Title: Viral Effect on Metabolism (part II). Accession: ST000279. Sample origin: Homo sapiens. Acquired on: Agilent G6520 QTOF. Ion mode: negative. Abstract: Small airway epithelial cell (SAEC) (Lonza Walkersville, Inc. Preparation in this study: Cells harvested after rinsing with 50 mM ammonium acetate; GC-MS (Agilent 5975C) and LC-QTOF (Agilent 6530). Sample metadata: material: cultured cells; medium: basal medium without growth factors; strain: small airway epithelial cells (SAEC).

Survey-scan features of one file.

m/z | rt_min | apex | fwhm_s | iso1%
365.226 | 15.10 | 2.0e3 | 9 | -
475.297 | 15.10 | 1.7e3 | 71 | -
450.310 | 15.10 | 1.3e3 | 38 | -
325.017 | 15.12 | 1.7e3 | 18 | -
262.076 | 15.12 | 1.4e3 | 42 | -
318.146 | 15.12 | 1.2e3 | 43 | -
446.256 | 15.12 | 1.1e3 | 15 | -
327.016 | 15.12 | 1.1e3 | 48 | -
499.278 | 15.12 | 1.0e3 | 15 | -
406.246 | 15.12 | 1.0e3 | 42 | -
463.285 | 15.14 | 1.9e3 | 51 | -
351.091 | 15.14 | 1.4e3 | 24 | -
188.939 | 15.15 | 2.9e3 | 89 | -
388.970 | 15.15 | 2.0e3 | 26 | -
156.949 | 15.15 | 1.2e3 | 13 | -
260.107 | 15.17 | 1.2e3 | 8 | -
260.881 | 15.17 | 1.0e3 | 40 | -
280.983 | 15.19 | 1.7e3 | 73 | -
192.070 | 15.19 | 1.6e3 | 41 | -
309.089 | 15.19 | 1.1e3 | 22 | -
338.085 | 15.20 | 2.6e3 | 10 | -
237.092 | 15.20 | 2.2e3 | 26 | -
174.956 | 15.20 | 1.9e3 | 34 | -
253.071 | 15.20 | 1.8e3 | 10 | -
583.349 | 15.20 | 1.4e3 | 34 | -
497.274 | 15.20 | 1.4e3 | 19 | -
474.280 | 15.20 | 1.2e3 | 12 | -
312.984 | 15.20 | 1.0e3 | 17 | -
202.055 | 15.22 | 2.6e3 | 26 | -
635.360 | 15.22 | 1.1e3 | 23 | -
365.109 | 15.22 | 1.1e3 | 44 | -
291.101 | 15.24 | 1.8e3 | 37 | -
621.358 | 15.24 | 1.1e3 | 13 | -
134.972 | 15.24 | 1.0e3 | 48 | -
195.033 | 15.24 | 1.0e3 | 8 | -
365.232 | 15.25 | 1.9e3 | 26 | 29
274.055 | 15.25 | 1.6e3 | 28 | -
217.095 | 15.25 | 1.2e3 | 13 | -
232.924 | 15.27 | 3.1e3 | 46 | -
291.097 | 15.27 | 1.7e3 | 13 | -
445.280 | 15.27 | 1.5e3 | 6 | -
608.385 | 15.27 | 1.4e3 | 33 | -
286.051 | 15.27 | 1.0e3 | 9 | -
338.972 | 15.29 | 1.2e3 | 12 | -
351.012 | 15.30 | 2.9e3 | 13 | -
366.984 | 15.30 | 1.7e3 | 8 | -
517.281 | 15.30 | 1.3e3 | 23 | -
261.126 | 15.30 | 1.3e3 | 41 | -
245.111 | 15.30 | 1.1e3 | 10 | -
255.024 | 15.34 | 1.5e3 | 29 | -
275.105 | 15.34 | 1.4e3 | 30 | -
565.322 | 15.34 | 1.2e3 | 26 | -
293.114 | 15.34 | 1.0e3 | 12 | -
313.052 | 15.35 | 1.9e3 | 12 | -
174.957 | 15.35 | 1.9e3 | 46 | -
192.069 | 15.37 | 1.2e3 | 52 | -
288.976 | 15.37 | 1.0e3 | 18 | -
247.987 | 15.40 | 2.3e3 | 7 | -
128.035 | 15.40 | 2.2e3 | 10 | -
96.970 | 15.40 | 1.8e3 | 10 | -
180.991 | 15.40 | 1.5e3 | 39 | -
230.990 | 15.40 | 1.4e3 | 10 | -
170.046 | 15.40 | 1.2e3 | 9 | -
144.067 | 15.42 | 2.1e3 | 9 | -
78.960 | 15.42 | 1.8e3 | 10 | -
192.018 | 15.42 | 1.5e3 | 9 | -
120.982 | 15.42 | 1.3e3 | 10 | -
297.200 | 15.42 | 1.1e3 | 44 | -
195.036 | 15.42 | 1.1e3 | 8 | -
330.985 | 15.42 | 1.1e3 | 31 | -
218.069 | 15.44 | 1.9e3 | 9 | -
205.063 | 15.44 | 1.7e3 | 6 | -
272.151 | 15.44 | 1.4e3 | 12 | -
366.008 | 15.44 | 1.1e3 | 6 | -
274.052 | 15.45 | 1.6e3 | 13 | -
263.041 | 15.45 | 1.5e3 | 7 | -
130.052 | 15.47 | 1.7e3 | 9 | -
194.983 | 15.47 | 1.1e3 | 24 | -
130.993 | 15.49 | 3.2e3 | 17 | -
445.289 | 15.49 | 1.2e3 | 14 | -
621.356 | 15.49 | 1.1e3 | 34 | -
983.997 | 15.50 | 2.6e3 | 57 | -
1034.990 | 15.50 | 1.7e3 | 49 | -
1041.041 | 15.50 | 1.6e3 | 15 | -
253.217 | 15.50 | 1.5e3 | 208 | -
145.053 | 15.50 | 1.4e3 | 8 | -
337.232 | 15.50 | 1.3e3 | 28 | -
957.970 | 15.50 | 1.2e3 | 13 | -
119.136 | 15.50 | 1.1e3 | 82 | -
635.122 | 15.52 | 1.7e3 | 11 | -
189.054 | 15.52 | 1.3e3 | 9 | -
215.034 | 15.52 | 1.0e3 | 16 | -
129.020 | 15.54 | 2.5e3 | 10 | -
463.286 | 15.54 | 1.7e3 | 9 | -
187.098 | 15.57 | 2.1e3 | 14 | -
194.942 | 15.57 | 2.0e3 | 19 | -
115.075 | 15.57 | 1.5e3 | 20 | -
152.046 | 15.59 | 2.3e3 | 13 | -
300.048 | 15.59 | 2.1e3 | 18 | -
258.921 | 15.59 | 2.0e3 | 49 | -
170.971 | 15.59 | 1.6e3 | 8 | -
154.992 | 15.60 | 3.0e3 | 8 | -
236.990 | 15.60 | 1.7e3 | 9 | -
415.275 | 15.60 | 1.1e3 | 5 | -
136.983 | 15.60 | 1.0e3 | 15 | -
211.999 | 15.62 | 1.9e3 | 11 | -
171.138 | 15.62 | 1.6e3 | 49 | -
210.913 | 15.62 | 1.2e3 | 9 | -
474.286 | 15.62 | 1.1e3 | 13 | -
227.973 | 15.64 | 1.3e3 | 8 | -
276.222 | 15.64 | 1.2e3 | 66 | -
536.067 | 15.65 | 1.3e3 | 8 | -
68.051 | 15.67 | 2.5e3 | 10 | -
176.981 | 15.67 | 1.4e3 | 51 | -
132.030 | 15.67 | 1.1e3 | 6 | -
146.031 | 15.69 | 1.1e3 | 9 | -
378.098 | 15.69 | 1.1e3 | 15 | -
450.311 | 15.70 | 1.7e3 | 7 | -
271.018 | 15.70 | 1.2e3 | 17 | -
255.020 | 15.70 | 1.1e3 | 8 | -
275.105 | 15.72 | 1.1e3 | 23 | -
247.054 | 15.74 | 3.2e3 | 6 | -
253.073 | 15.74 | 1.4e3 | 12 | -
385.091 | 15.74 | 1.1e3 | 19 | -
302.533 | 15.75 | 2.6e3 | 10 | -
650.035 | 15.75 | 2.2e3 | 10 | 23
121.130 | 15.75 | 1.3e3 | 10 | -
337.234 | 15.75 | 1.0e3 | 40 | -
666.012 | 15.77 | 2.2e3 | 11 | 31
461.292 | 15.77 | 1.6e3 | 8 | -
563.065 | 15.77 | 1.5e3 | 12 | -
349.053 | 15.77 | 1.1e3 | 8 | -
325.018 | 15.79 | 1.3e3 | 22 | -
193.983 | 15.80 | 1.5e3 | 15 | -
319.044 | 15.82 | 1.9e3 | 11 | -
237.089 | 15.82 | 1.3e3 | 17 | -
522.041 | 15.84 | 1.6e3 | 12 | -
282.025 | 15.84 | 1.6e3 | 8 | -
450.316 | 15.84 | 1.5e3 | 12 | -
220.064 | 15.84 | 1.0e3 | 18 | -
525.070 | 15.85 | 1.5e3 | 8 | -
323.027 | 15.85 | 1.3e3 | 6 | -
531.091 | 15.85 | 1.2e3 | 9 | -
78.960 | 15.85 | 1.0e3 | 15 | -
624.984 | 15.87 | 2.8e3 | 12 | -
264.039 | 15.87 | 2.8e3 | 12 | -
609.010 | 15.87 | 2.7e3 | 12 | 31
171.066 | 15.87 | 2.5e3 | 10 | -
535.036 | 15.87 | 2.3e3 | 10 | -
784.148 | 15.87 | 1.4e3 | 12 | -
198.995 | 15.87 | 1.2e3 | 12 | -
138.979 | 15.89 | 2.7e3 | 20 | -
230.992 | 15.89 | 1.2e3 | 16 | -
356.988 | 15.89 | 1.2e3 | 8 | -
706.993 | 15.90 | 1.0e3 | 92 | -
118.943 | 15.92 | 2.8e3 | 10 | -
101.025 | 15.92 | 1.1e3 | 17 | -
583.346 | 15.92 | 1.1e3 | 15 | -
445.287 | 15.92 | 1.0e3 | 25 | -
134.917 | 15.94 | 1.9e3 | 11 | -
253.068 | 15.95 | 1.4e3 | 18 | -
288.953 | 15.95 | 1.3e3 | 11 | -
664.116 | 15.97 | 2.4e3 | 11 | 31
247.054 | 15.99 | 3.1e3 | 8 | -
463.295 | 15.99 | 1.8e3 | 12 | -
202.054 | 15.99 | 1.3e3 | 22 | -
192.903 | 15.99 | 1.1e3 | 71 | -
198.955 | 15.99 | 1.1e3 | 12 | -
270.938 | 15.99 | 1.1e3 | 8 | -
447.060 | 16.00 | 2.9e3 | 10 | 21
365.229 | 16.00 | 1.9e3 | 19 | -
463.287 | 16.00 | 1.6e3 | 24 | -
344.030 | 16.00 | 1.5e3 | 16 | -
450.315 | 16.00 | 1.4e3 | 4 | -
463.035 | 16.02 | 1.7e3 | 12 | 25
418.250 | 16.02 | 1.2e3 | 27 | -
487.283 | 16.04 | 1.6e3 | 5 | -
276.224 | 16.04 | 1.1e3 | 17 | -
230.998 | 16.05 | 1.2e3 | 11 | -
375.178 | 16.05 | 1.1e3 | 41 | -
194.940 | 16.07 | 2.1e3 | 26 | -
307.075 | 16.07 | 1.2e3 | 7 | -
275.100 | 16.10 | 1.5e3 | 8 | -
404.231 | 16.10 | 1.0e3 | 37 | -
460.308 | 16.10 | 1.0e3 | 43 | -
258.922 | 16.12 | 1.7e3 | 25 | -
345.012 | 16.12 | 1.3e3 | 6 | -
263.038 | 16.15 | 1.5e3 | 89 | -
134.047 | 16.19 | 2.6e3 | 11 | -
693.119 | 16.19 | 1.9e3 | 8 | 37
405.994 | 16.20 | 1.7e3 | 6 | -
390.018 | 16.20 | 1.3e3 | 13 | -
210.999 | 16.20 | 1.1e3 | 12 | -
338.065 | 16.22 | 1.3e3 | 10 | -
406.246 | 16.22 | 1.0e3 | 54 | -
405.999 | 16.24 | 1.3e3 | 8 | -
168.028 | 16.24 | 1.1e3 | 21 | -
512.081 | 16.25 | 1.9e3 | 10 | 29
550.034 | 16.25 | 1.2e3 | 9 | -
534.063 | 16.27 | 2.0e3 | 9 | 30
460.310 | 16.27 | 1.1e3 | 11 | -
477.327 | 16.27 | 1.0e3 | 20 | -
249.015 | 16.32 | 3.1e3 | 22 | -
242.967 | 16.32 | 2.7e3 | 12 | -
369.005 | 16.32 | 2.4e3 | 6 | -
226.993 | 16.32 | 1.9e3 | 14 | -
308.939 | 16.32 | 1.2e3 | 11 | -
230.990 | 16.34 | 1.1e3 | 11 | -
258.927 | 16.35 | 1.9e3 | 11 | -
418.250 | 16.35 | 1.1e3 | 18 | -
284.266 | 16.39 | 1.7e3 | 11 | -
755.456 | 16.42 | 1.0e3 | 139 | 42
423.273 | 16.45 | 1.2e3 | 10 | 37
463.292 | 16.47 | 1.9e3 | 5 | -
583.341 | 16.47 | 1.4e3 | 35 | -
474.283 | 16.47 | 1.2e3 | 72 | -
192.903 | 16.47 | 1.0e3 | 30 | -
347.213 | 16.49 | 1.2e3 | 25 | -
194.940 | 16.50 | 2.2e3 | 32 | -
210.915 | 16.50 | 1.6e3 | 112 | -
365.233 | 16.52 | 1.7e3 | 48 | -
215.036 | 16.52 | 1.0e3 | 37 | -
276.224 | 16.54 | 1.4e3 | 10 | -
626.044 | 16.54 | 1.2e3 | 5 | -
253.072 | 16.55 | 1.2e3 | 53 | -
280.984 | 16.55 | 1.0e3 | 31 | -
271.082 | 16.57 | 1.0e3 | 41 | -
605.997 | 16.57 | 1.0e3 | 222 | -
463.288 | 16.62 | 1.8e3 | 14 | -
234.916 | 16.62 | 1.0e3 | 7 | -
583.349 | 16.64 | 1.1e3 | 8 | -
533.254 | 16.64 | 1.0e3 | 57 | -
419.266 | 16.64 | 1.0e3 | 23 | -
337.235 | 16.64 | 1.0e3 | 32 | -
196.927 | 16.65 | 1.1e3 | 10 | -
531.273 | 16.69 | 1.9e3 | 17 | -
134.928 | 16.69 | 1.1e3 | 24 | -
118.952 | 16.70 | 2.3e3 | 18 | -
291.031 | 16.70 | 2.1e3 | 13 | -
505.260 | 16.72 | 1.5e3 | 25 | -
216.928 | 16.72 | 1.4e3 | 12 | -
295.001 | 16.72 | 1.2e3 | 9 | -
336.897 | 16.72 | 1.1e3 | 20 | -
234.911 | 16.74 | 1.6e3 | 7 | -
463.293 | 16.74 | 1.5e3 | 14 | -
272.871 | 16.75 | 1.0e3 | 19 | -
234.916 | 16.77 | 1.3e3 | 23 | -
214.934 | 16.77 | 1.2e3 | 8 | -
307.080 | 16.77 | 1.0e3 | 8 | -
176.934 | 16.79 | 1.2e3 | 24 | -
307.074 | 16.79 | 1.0e3 | 35 | -
181.011 | 16.80 | 2.1e3 | 9 | -
671.081 | 16.80 | 1.6e3 | 12 | 35
489.281 | 16.80 | 1.4e3 | 5 | -
295.000 | 16.80 | 1.2e3 | 22 | -
137.025 | 16.80 | 1.1e3 | 27 | -
317.059 | 16.82 | 1.8e3 | 7 | -
156.947 | 16.82 | 1.4e3 | 31 | -
247.055 | 16.84 | 2.4e3 | 13 | -
655.107 | 16.85 | 1.5e3 | 14 | -
174.061 | 16.85 | 1.2e3 | 6 | -
489.275 | 16.87 | 1.6e3 | 6 | -
291.033 | 16.87 | 1.2e3 | 8 | -
186.998 | 16.89 | 1.7e3 | 27 | -
450.311 | 16.90 | 1.6e3 | 53 | -
347.212 | 16.92 | 1.0e3 | 18 | -
423.278 | 16.94 | 1.2e3 | 15 | -
271.081 | 16.95 | 1.1e3 | 19 | -
230.990 | 16.97 | 1.2e3 | 16 | -
489.283 | 17.00 | 1.5e3 | 9 | -
391.252 | 17.00 | 1.3e3 | 13 | -
474.278 | 17.00 | 1.2e3 | 29 | -
271.012 | 17.00 | 1.0e3 | 9 | -
253.068 | 17.02 | 1.3e3 | 5 | -
194.940 | 17.04 | 2.3e3 | 27 | -
609.351 | 17.04 | 1.5e3 | 25 | -
297.202 | 17.05 | 1.3e3 | 57 | -
176.930 | 17.05 | 1.2e3 | 15 | -
517.276 | 17.07 | 1.0e3 | 8 | -
176.981 | 17.09 | 1.1e3 | 125 | -
275.106 | 17.09 | 1.1e3 | 24 | -
400.005 | 17.09 | 1.0e3 | 11 | -
384.031 | 17.10 | 2.0e3 | 13 | -
450.310 | 17.10 | 1.7e3 | 10 | -
292.889 | 17.10 | 1.1e3 | 23 | -
592.326 | 17.12 | 1.0e3 | 23 | -
463.291 | 17.14 | 1.8e3 | 23 | -
230.989 | 17.14 | 1.3e3 | 12 | -
156.951 | 17.14 | 1.3e3 | 24 | -
271.084 | 17.14 | 1.0e3 | 5 | -
489.275 | 17.17 | 2.0e3 | 17 | -
194.906 | 17.17 | 1.8e3 | 9 | -
196.994 | 17.17 | 1.5e3 | 30 | -
291.215 | 17.17 | 1.0e3 | 15 | -
460.310 | 17.19 | 1.1e3 | 34 | -
583.348 | 17.20 | 1.5e3 | 12 | -
261.072 | 17.20 | 1.0e3 | 10 | -
285.045 | 17.24 | 2.9e3 | 55 | -
624.406 | 17.24 | 1.3e3 | 191 | -
241.216 | 17.24 | 1.2e3 | 134 | -
229.045 | 17.24 | 1.1e3 | 10 | -
423.279 | 17.25 | 1.3e3 | 11 | -
134.971 | 17.25 | 1.1e3 | 47 | -
275.103 | 17.27 | 1.5e3 | 45 | -
255.025 | 17.27 | 1.2e3 | 60 | -
445.281 | 17.29 | 1.1e3 | 15 | -
215.034 | 17.29 | 1.1e3 | 32 | -
603.348 | 17.29 | 1.0e3 | 34 | -
261.125 | 17.29 | 1.0e3 | 71 | -
235.180 | 17.30 | 1.3e3 | 80 | -
419.274 | 17.30 | 1.2e3 | 21 | -
418.252 | 17.30 | 1.1e3 | 40 | -
435.286 | 17.34 | 3.1e3 | 347 | -
253.069 | 17.34 | 1.3e3 | 13 | -
271.081 | 17.35 | 1.1e3 | 10 | -
303.084 | 17.37 | 2.0e3 | 9 | -
461.286 | 17.37 | 1.9e3 | 25 | -
365.234 | 17.37 | 1.8e3 | 10 | -
463.285 | 17.37 | 1.5e3 | 10 | -
186.994 | 17.37 | 1.5e3 | 11 | -
249.020 | 17.39 | 3.0e3 | 73 | -
347.040 | 17.39 | 2.6e3 | 11 | -
156.951 | 17.40 | 1.5e3 | 21 | -
192.901 | 17.40 | 1.1e3 | 9 | -
423.284 | 17.42 | 1.5e3 | 13 | -
404.232 | 17.42 | 1.0e3 | 70 | -
285.048 | 17.44 | 2.8e3 | 14 | -
271.020 | 17.44 | 1.3e3 | 12 | -
291.102 | 17.44 | 1.2e3 | 17 | -
255.027 | 17.44 | 1.2e3 | 16 | -
499.275 | 17.44 | 1.0e3 | 12 | -
286.072 | 17.49 | 1.8e3 | 6 | -
475.294 | 17.49 | 1.4e3 | 10 | -
326.059 | 17.49 | 1.3e3 | 9 | -
304.169 | 17.50 | 1.4e3 | 137 | -
511.263 | 17.50 | 1.0e3 | 13 | -
196.993 | 17.52 | 1.5e3 | 9 | -
292.891 | 17.52 | 1.1e3 | 19 | -
583.342 | 17.54 | 1.4e3 | 47 | -
255.023 | 17.54 | 1.1e3 | 17 | -
592.331 | 17.54 | 1.1e3 | 12 | -
359.200 | 17.54 | 1.1e3 | 63 | -
417.270 | 17.55 | 1.1e3 | 60 | -
406.248 | 17.55 | 1.1e3 | 143 | -
477.327 | 17.59 | 1.0e3 | 14 | -
450.314 | 17.60 | 2.1e3 | 49 | -
196.997 | 17.62 | 1.3e3 | 5 | -
263.037 | 17.64 | 1.4e3 | 37 | -
514.298 | 17.64 | 1.2e3 | 72 | -
445.285 | 17.64 | 1.1e3 | 29 | -
583.345 | 17.65 | 1.7e3 | 144 | -
448.271 | 17.65 | 1.5e3 | 57 | -
271.024 | 17.65 | 1.2e3 | 10 | -
489.281 | 17.67 | 2.3e3 | 11 | -
391.249 | 17.67 | 1.4e3 | 46 | -
186.990 | 17.67 | 1.2e3 | 15 | -
202.054 | 17.70 | 1.3e3 | 107 | -
312.982 | 17.70 | 1.3e3 | 23 | -
312.977 | 17.72 | 1.5e3 | 10 | -
205.052 | 17.72 | 1.3e3 | 68 | -
417.267 | 17.72 | 1.3e3 | 14 | -
347.214 | 17.74 | 1.1e3 | 7 | -
156.949 | 17.75 | 1.8e3 | 38 | -
253.071 | 17.75 | 1.6e3 | 22 | -
275.100 | 17.75 | 1.3e3 | 6 | -
196.036 | 17.79 | 2.0e3 | 10 | -
219.019 | 17.79 | 1.9e3 | 11 | -
134.036 | 17.79 | 1.9e3 | 11 | -
192.065 | 17.79 | 1.3e3 | 8 | -
297.008 | 17.79 | 1.2e3 | 6 | -
199.042 | 17.79 | 1.1e3 | 8 | -
490.294 | 17.79 | 1.0e3 | 12 | -
444.066 | 17.80 | 1.1e3 | 9 | -
436.280 | 17.80 | 1.0e3 | 44 | -
111.008 | 17.82 | 2.9e3 | 11 | -
461.287 | 17.82 | 1.8e3 | 29 | -
301.014 | 17.82 | 1.5e3 | 7 | -
234.995 | 17.82 | 1.5e3 | 13 | -
248.031 | 17.82 | 1.3e3 | 5 | -
129.019 | 17.82 | 1.2e3 | 13 | -
280.985 | 17.82 | 1.0e3 | 29 | -
515.290 | 17.82 | 1.0e3 | 21 | -
204.034 | 17.84 | 1.4e3 | 10 | -
179.029 | 17.84 | 1.2e3 | 9 | -
294.993 | 17.84 | 1.2e3 | 13 | -
417.096 | 17.84 | 1.1e3 | 12 | -
291.214 | 17.84 | 1.1e3 | 60 | -
592.329 | 17.85 | 1.0e3 | 34 | -
212.998 | 17.87 | 1.4e3 | 11 | -
417.272 | 17.87 | 1.2e3 | 19 | -
489.272 | 17.90 | 1.8e3 | 12 | -
365.232 | 17.90 | 1.6e3 | 25 | -
477.327 | 17.90 | 1.2e3 | 15 | -
275.106 | 17.90 | 1.2e3 | 6 | -
620.014 | 17.92 | 1.2e3 | 11 | -
463.292 | 17.94 | 2.0e3 | 25 | -
272.003 | 17.94 | 1.3e3 | 8 | -
402.994 | 17.95 | 3.2e3 | 11 | 16
638.962 | 17.97 | 1.8e3 | 11 | 20
423.275 | 17.97 | 1.7e3 | 66 | -
